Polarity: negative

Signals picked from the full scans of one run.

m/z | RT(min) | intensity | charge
337.078 | 1.36 | 1.8e2 | -
436.040 | 1.39 | 5.4e1 | -
137.010 | 1.40 | 4.6e1 | -
210.088 | 1.43 | 7.5e1 | -
376.038 | 1.44 | 8.6e1 | -
344.035 | 1.45 | 1.4e2 | -
272.089 | 1.45 | 2.2e2 | -
128.035 | 1.45 | 8.2e1 | -
210.090 | 1.45 | 6.7e1 | -
651.115 | 1.45 | 5.7e1 | -
359.997 | 1.46 | 2.0e2 | -
338.069 | 1.46 | 4.9e1 | -
565.044 | 1.46 | 4.2e1 | -
160.006 | 1.46 | 3.9e1 | -
306.074 | 1.47 | 7.8e2 | 1
358.990 | 1.47 | 2.2e2 | -
667.076 | 1.47 | 1.4e2 | 1
254.079 | 1.47 | 1.3e2 | -
288.070 | 1.47 | 8.6e1 | -
668.090 | 1.47 | 6.3e1 | -
637.123 | 1.47 | 5.7e1 | -
137.010 | 1.47 | 4.4e1 | -
143.046 | 1.48 | 8.1e1 | 1
179.045 | 1.48 | 6.3e1 | -
330.034 | 1.48 | 4.7e1 | -
540.054 | 1.54 | 3.6e2 | 1
438.037 | 1.62 | 6.2e1 | -
436.042 | 1.64 | 3.8e2 | 1
515.947 | 1.70 | 1.2e2 | -
196.955 | 1.70 | 7.6e1 | -
284.938 | 1.70 | 7.0e1 | -
358.028 | 1.70 | 6.5e1 | -
115.004 | 1.70 | 4.6e1 | -
515.954 | 1.71 | 1.4e2 | -
445.947 | 1.73 | 6.3e1 | -
400.947 | 1.73 | 4.2e1 | -
631.179 | 1.78 | 3.8e1 | -
312.114 | 1.83 | 5.2e1 | -
763.216 | 1.87 | 1.9e2 | -
306.076 | 1.89 | 6.1e1 | -
635.110 | 1.89 | 4.7e1 | -
611.141 | 1.89 | 1.8e3 | 1
664.054 | 1.89 | 2.1e2 | -
665.062 | 1.89 | 2.0e2 | 1
649.099 | 1.89 | 7.3e1 | -
306.079 | 1.89 | 5.3e1 | -
631.172 | 1.89 | 4.9e1 | -
513.147 | 1.91 | 1.7e2 | 1
515.158 | 1.96 | 1.3e2 | -
763.218 | 1.98 | 2.0e2 | 1
645.189 | 1.98 | 1.5e2 | -
450.057 | 2.01 | 1.3e2 | -
647.202 | 2.02 | 2.0e2 | 1
162.060 | 2.04 | 5.3e1 | -
114.055 | 2.05 | 3.9e1 | -
685.179 | 2.06 | 9.0e1 | 1
645.188 | 2.11 | 1.1e2 | 1
303.072 | 2.22 | 7.5e1 | -
500.143 | 2.24 | 2.3e2 | -
137.010 | 2.24 | 5.2e1 | -
362.032 | 2.25 | 8.9e1 | -
580.145 | 2.25 | 7.7e1 | -
536.113 | 2.32 | 4.9e2 | 1
589.028 | 2.32 | 4.2e1 | -
464.074 | 2.39 | 3.3e2 | 1
481.062 | 2.39 | 1.5e2 | -
224.055 | 2.41 | 4.0e2 | -
163.040 | 2.41 | 1.1e2 | -
225.061 | 2.41 | 6.2e1 | -
180.064 | 2.41 | 5.4e1 | -
119.051 | 2.41 | 5.0e1 | -
208.062 | 2.43 | 1.5e2 | -
303.073 | 2.46 | 2.7e2 | -
164.071 | 2.56 | 4.9e1 | -
624.021 | 2.57 | 6.2e1 | -
408.026 | 2.58 | 1.4e3 | -
407.034 | 2.58 | 1.3e3 | -
463.049 | 2.58 | 3.7e2 | 1
477.027 | 2.58 | 2.2e2 | -
338.090 | 2.58 | 8.5e1 | -
835.058 | 2.58 | 7.1e1 | -
505.960 | 2.58 | 4.3e1 | -
422.026 | 2.59 | 4.4e2 | 1
479.043 | 2.59 | 3.1e2 | 1
409.038 | 2.59 | 2.0e2 | -
865.975 | 2.59 | 1.5e2 | -
504.950 | 2.60 | 1.8e2 | -
414.998 | 2.66 | 9.7e1 | -
382.099 | 2.66 | 7.9e1 | -
316.077 | 2.66 | 2.5e2 | -
413.995 | 2.66 | 9.1e1 | -
685.067 | 2.66 | 7.4e1 | -
588.046 | 2.66 | 6.3e1 | -
153.018 | 2.67 | 4.2e1 | -
374.061 | 2.68 | 2.4e2 | 1
138.056 | 2.77 | 1.2e2 | -
404.007 | 2.83 | 1.1e2 | -
478.082 | 2.87 | 2.1e3 | -
479.091 | 2.87 | 4.6e2 | -
480.087 | 2.87 | 4.4e2 | -
197.046 | 2.87 | 7.4e1 | -
577.002 | 2.87 | 7.2e1 | -
359.103 | 2.87 | 4.8e1 | -
447.117 | 2.94 | 8.7e1 | -
727.193 | 2.97 | 2.2e2 | -
728.208 | 2.97 | 7.2e1 | -
346.003 | 3.00 | 5.5e1 | -
260.001 | 3.00 | 4.3e1 | -
158.974 | 3.00 | 3.8e1 | -
322.098 | 3.02 | 5.1e1 | -
390.134 | 3.12 | 5.4e1 | -
420.045 | 3.13 | 6.0e2 | -
436.043 | 3.13 | 3.1e2 | 1
508.099 | 3.15 | 2.7e2 | 1
285.062 | 3.21 | 4.1e2 | 1
117.053 | 3.21 | 4.2e1 | -
161.080 | 3.22 | 2.1e2 | -
371.098 | 3.23 | 7.5e1 | -
137.019 | 3.24 | 1.2e2 | -
343.067 | 3.31 | 1.9e2 | 1
551.179 | 3.31 | 1.7e2 | -
137.011 | 3.34 | 4.6e1 | -
591.026 | 3.37 | 2.6e2 | -
1038.123 | 3.37 | 1.2e2 | -
493.093 | 3.38 | 3.2e3 | -
428.107 | 3.38 | 4.0e2 | -
985.223 | 3.38 | 2.7e2 | -
962.157 | 3.38 | 9.8e1 | 1
494.099 | 3.39 | 2.9e3 | 1
940.166 | 3.39 | 1.1e3 | 1
572.063 | 3.39 | 3.6e2 | 1
993.079 | 3.39 | 3.0e2 | 1
1442.152 | 3.39 | 2.6e2 | -
860.209 | 3.39 | 2.1e2 | 1
1487.197 | 3.39 | 1.2e2 | -
1446.153 | 3.39 | 7.4e1 | -
642.981 | 3.39 | 5.5e1 | -
447.691 | 3.40 | 1.4e3 | -
815.158 | 3.40 | 9.0e2 | -
895.115 | 3.40 | 7.8e2 | -
447.552 | 3.40 | 7.4e2 | -
479.044 | 3.40 | 3.3e2 | 1
897.121 | 3.40 | 2.1e2 | 1
917.099 | 3.40 | 1.8e2 | 1
927.104 | 3.40 | 1.6e2 | -
576.106 | 3.40 | 8.0e1 | 1
1388.224 | 3.40 | 7.7e1 | -
545.021 | 3.40 | 6.2e1 | -
948.030 | 3.41 | 4.8e2 | 1
527.011 | 3.41 | 3.9e2 | 1
479.048 | 3.41 | 3.1e2 | 1
817.164 | 3.41 | 2.1e2 | -
1397.108 | 3.41 | 1.6e2 | -
463.055 | 3.41 | 1.6e2 | -
919.085 | 3.41 | 1.5e2 | 1
1399.109 | 3.41 | 1.3e2 | 1
259.012 | 3.41 | 1.2e2 | -
1396.096 | 3.41 | 9.9e1 | -
290.989 | 3.41 | 9.6e1 | -
248.847 | 3.41 | 8.9e1 | -
388.079 | 3.41 | 8.9e1 | -
445.039 | 3.41 | 8.9e1 | -
951.030 | 3.41 | 7.4e1 | 1
1047.005 | 3.41 | 6.5e1 | -
929.088 | 3.41 | 5.4e1 | -
465.065 | 3.41 | 3.9e1 | -
597.930 | 3.42 | 5.7e1 | -
446.054 | 3.42 | 4.8e1 | -
721.007 | 3.42 | 4.6e1 | -
545.975 | 3.43 | 2.0e2 | -
517.983 | 3.43 | 5.0e1 | -
451.053 | 3.43 | 2.4e2 | -
499.967 | 3.43 | 3.8e1 | -
223.061 | 3.44 | 3.3e2 | 1
537.199 | 3.44 | 5.0e1 | -
463.054 | 3.49 | 4.4e1 | -
388.073 | 3.52 | 4.1e2 | -
137.010 | 3.53 | 4.8e1 | -
247.063 | 3.54 | 7.7e1 | -
446.117 | 3.55 | 1.0e2 | -
451.042 | 3.55 | 5.8e1 | -
755.201 | 3.56 | 1.9e2 | -
756.218 | 3.58 | 5.6e1 | -
609.155 | 3.60 | 4.5e1 | -
683.256 | 3.69 | 3.7e1 | -
247.062 | 3.70 | 1.1e2 | -
508.099 | 3.70 | 1.7e2 | -
223.063 | 3.74 | 8.3e1 | -
739.206 | 3.75 | 2.8e3 | 1
839.127 | 3.75 | 1.3e2 | -
1133.311 | 3.75 | 8.4e1 | -
837.184 | 3.75 | 5.7e1 | -
793.115 | 3.75 | 3.9e1 | -
1085.295 | 3.75 | 8.1e1 | -
444.000 | 3.76 | 8.0e1 | -
450.058 | 3.81 | 7.1e1 | -
530.037 | 3.83 | 5.1e2 | -
1210.269 | 3.83 | 3.6e2 | 1
551.173 | 3.83 | 9.2e1 | 1
453.109 | 3.83 | 4.2e1 | -
386.113 | 3.84 | 1.3e3 | -
205.044 | 3.84 | 1.2e3 | -
223.058 | 3.84 | 1.1e3 | -
824.146 | 3.84 | 8.1e2 | -
247.060 | 3.84 | 5.3e2 | 1
871.160 | 3.84 | 3.7e2 | 1
387.123 | 3.84 | 3.1e2 | -
771.229 | 3.84 | 2.5e2 | 1
206.056 | 3.84 | 2.4e2 | 1
826.156 | 3.84 | 1.4e2 | -
295.084 | 3.84 | 1.1e2 | -
870.164 | 3.84 | 9.8e1 | -
473.091 | 3.84 | 8.6e1 | -
532.047 | 3.84 | 8.1e1 | -
1596.393 | 3.84 | 7.9e1 | -
221.083 | 3.84 | 6.9e1 | -
526.047 | 3.84 | 6.2e1 | -
822.150 | 3.84 | 5.9e1 | 1
813.218 | 3.84 | 5.6e1 | -
427.101 | 3.84 | 5.2e1 | -
528.040 | 3.84 | 5.1e1 | -
367.106 | 3.84 | 4.7e1 | -
923.118 | 3.84 | 3.9e1 | -
190.025 | 3.85 | 3.0e2 | -
265.074 | 3.85 | 2.1e2 | -
164.047 | 3.85 | 1.9e2 | 1
325.095 | 3.85 | 1.7e2 | -
795.193 | 3.85 | 1.1e2 | -
501.086 | 3.85 | 1.0e2 | -
860.131 | 3.85 | 7.1e1 | 1
607.165 | 3.85 | 5.9e1 | -
533.043 | 3.85 | 5.8e1 | -
179.069 | 3.85 | 5.3e1 | -
421.088 | 3.85 | 3.8e1 | -
526.039 | 3.86 | 7.7e1 | -
593.149 | 3.88 | 2.6e2 | 1
468.149 | 3.88 | 1.2e2 | -
431.194 | 3.88 | 1.1e2 | -
232.072 | 3.90 | 1.7e2 | -
233.070 | 3.90 | 1.1e2 | -
478.058 | 3.92 | 1.5e3 | -
479.061 | 3.92 | 1.1e3 | -
575.979 | 3.92 | 2.4e2 | -
875.178 | 3.92 | 1.0e2 | -
861.168 | 3.92 | 1.0e2 | -
511.060 | 3.92 | 7.5e1 | -
1009.055 | 3.92 | 4.6e1 | -
877.165 | 3.92 | 3.8e1 | -
481.061 | 3.93 | 3.8e2 | 1
509.053 | 3.93 | 3.0e2 | -
480.070 | 3.93 | 2.2e2 | -
493.060 | 3.93 | 2.2e2 | -
873.162 | 3.93 | 2.1e2 | -
711.101 | 3.93 | 4.9e1 | -
508.118 | 3.94 | 6.7e1 | -
506.117 | 3.95 | 2.9e2 | -
389.125 | 3.96 | 1.8e2 | 1
551.175 | 3.96 | 1.1e2 | 1
537.008 | 3.97 | 3.9e1 | -
824.145 | 3.97 | 1.8e2 | -
137.012 | 3.97 | 4.2e1 | -
609.144 | 3.98 | 7.4e2 | 1
205.049 | 3.98 | 4.2e2 | -
223.061 | 3.98 | 4.0e2 | 1
386.117 | 3.98 | 3.9e2 | 1
484.033 | 3.98 | 2.0e2 | -
190.028 | 3.98 | 8.2e1 | -
206.057 | 3.98 | 7.2e1 | -
722.122 | 3.98 | 6.4e1 | -
439.032 | 3.98 | 4.8e1 | -
474.000 | 3.98 | 4.6e1 | -
455.081 | 3.98 | 4.2e1 | -
247.063 | 3.99 | 1.5e2 | 1
265.073 | 3.99 | 6.9e1 | -
325.091 | 3.99 | 4.2e1 | -
681.240 | 4.00 | 2.2e2 | 1
519.187 | 4.00 | 2.1e2 | -
357.134 | 4.00 | 6.6e1 | -
667.188 | 4.01 | 7.8e1 | 1
161.045 | 4.02 | 4.1e1 | -
431.190 | 4.03 | 3.9e2 | 1
485.104 | 4.03 | 8.1e1 | -
153.091 | 4.03 | 3.9e1 | -
389.124 | 4.03 | 1.4e2 | -
484.102 | 4.03 | 1.2e2 | -
551.178 | 4.03 | 7.6e1 | -
369.082 | 4.04 | 4.7e2 | 1
307.085 | 4.04 | 7.9e1 | -
193.052 | 4.04 | 7.7e1 | -
755.205 | 4.10 | 8.4e1 | 1
533.165 | 4.13 | 7.7e1 | -
648.155 | 4.15 | 3.6e2 | 2
1360.364 | 4.15 | 4.1e1 | -
1341.339 | 4.16 | 3.5e2 | 1
648.162 | 4.16 | 3.5e2 | 2
460.129 | 4.16 | 1.1e2 | -
825.250 | 4.16 | 9.6e1 | -
567.134 | 4.16 | 6.9e1 | 2
657.664 | 4.16 | 4.3e1 | -
675.121 | 4.16 | 3.8e1 | -
352.106 | 4.17 | 7.7e1 | -
1360.351 | 4.17 | 4.4e1 | -
369.082 | 4.18 | 2.2e2 | 1
513.210 | 4.19 | 3.8e1 | -
659.122 | 4.20 | 9.1e1 | 1
739.210 | 4.21 | 6.5e1 | -
137.009 | 4.22 | 5.4e1 | -
593.143 | 4.26 | 3.4e3 | -
594.154 | 4.26 | 1.2e3 | 1
692.072 | 4.26 | 1.8e2 | -
693.076 | 4.26 | 1.4e2 | 1
322.093 | 4.27 | 5.8e2 | 1
646.065 | 4.27 | 8.8e1 | -
160.040 | 4.27 | 6.5e1 | -
262.072 | 4.28 | 1.1e2 | -
420.037 | 4.29 | 6.8e1 | -
915.278 | 4.29 | 5.1e1 | -
623.161 | 4.35 | 1.1e2 | 1
753.221 | 4.37 | 2.5e2 | 1
475.171 | 4.40 | 8.1e1 | 1
402.087 | 4.40 | 6.4e1 | -
480.097 | 4.40 | 4.1e1 | -
797.333 | 4.47 | 8.8e1 | -
813.317 | 4.47 | 8.1e1 | -
481.064 | 4.52 | 6.5e2 | -
482.061 | 4.52 | 4.4e2 | 1
578.982 | 4.52 | 9.2e1 | -
477.056 | 4.52 | 2.3e3 | 1
446.045 | 4.52 | 5.7e2 | -
447.051 | 4.52 | 3.9e2 | -
575.984 | 4.52 | 9.4e1 | -
449.060 | 4.52 | 7.2e1 | -
543.061 | 4.52 | 6.0e1 | -
464.074 | 4.53 | 9.1e1 | -
431.192 | 4.57 | 7.2e2 | -
530.109 | 4.57 | 2.8e2 | -
485.115 | 4.57 | 1.0e2 | -
824.296 | 4.57 | 6.9e1 | -
501.153 | 4.57 | 4.3e1 | -
753.224 | 4.58 | 7.5e1 | -
723.205 | 4.60 | 4.5e1 | -
577.143 | 4.61 | 4.8e3 | -
578.157 | 4.61 | 1.7e3 | 1
676.075 | 4.61 | 3.3e2 | -
630.055 | 4.61 | 5.8e1 | -
677.081 | 4.62 | 2.8e2 | -
1155.324 | 4.62 | 1.2e2 | -
640.152 | 4.62 | 5.0e1 | -
645.154 | 4.62 | 4.3e1 | -
679.080 | 4.63 | 6.7e1 | -
565.191 | 4.67 | 1.5e2 | 1
521.203 | 4.69 | 1.8e2 | -
329.140 | 4.69 | 1.3e2 | 1
620.119 | 4.69 | 6.0e1 | 1
607.163 | 4.69 | 5.4e1 | 1
359.155 | 4.70 | 5.6e1 | -
454.019 | 4.74 | 9.4e1 | -
137.009 | 4.77 | 5.2e1 | -
717.276 | 4.79 | 7.5e1 | -
533.163 | 4.79 | 9.9e1 | -
562.063 | 4.80 | 7.8e1 | -
463.148 | 4.80 | 6.6e1 | -
389.125 | 4.81 | 1.3e2 | -
341.104 | 4.81 | 7.2e1 | -
389.128 | 4.82 | 1.4e2 | -
649.176 | 4.84 | 9.1e1 | -
193.051 | 4.87 | 5.3e1 | -
483.993 | 4.88 | 2.6e2 | 1
510.190 | 4.89 | 9.2e1 | -
339.070 | 4.90 | 1.4e3 | 1
164.041 | 4.90 | 9.1e2 | -
703.108 | 4.90 | 5.6e2 | 1
438.994 | 4.90 | 4.3e2 | 1
1075.154 | 4.90 | 1.4e2 | -
163.039 | 4.90 | 7.6e1 | -
180.076 | 4.90 | 7.2e1 | -
147.046 | 4.90 | 7.2e1 | -
807.308 | 4.90 | 5.4e1 | -
747.041 | 4.90 | 4.7e1 | -
732.058 | 4.90 | 2.5e3 | 1
223.039 | 4.90 | 2.3e3 | -
224.063 | 4.90 | 8.3e2 | -
208.035 | 4.90 | 4.7e2 | -
179.069 | 4.90 | 4.1e2 | -
115.003 | 4.90 | 3.6e2 | 1
223.415 | 4.90 | 3.0e2 | -
701.126 | 4.90 | 2.7e2 | 1
149.024 | 4.90 | 1.8e2 | -
225.062 | 4.90 | 1.8e2 | -
1073.153 | 4.90 | 1.8e2 | -
561.125 | 4.90 | 1.6e2 | 1
165.052 | 4.90 | 1.6e2 | -
711.139 | 4.90 | 1.4e2 | -
1070.132 | 4.90 | 1.3e2 | 1
728.066 | 4.90 | 1.3e2 | -
223.512 | 4.90 | 1.2e2 | -
717.092 | 4.90 | 1.1e2 | -
209.044 | 4.90 | 9.5e1 | -
695.142 | 4.90 | 9.3e1 | 1
178.065 | 4.90 | 7.0e1 | -
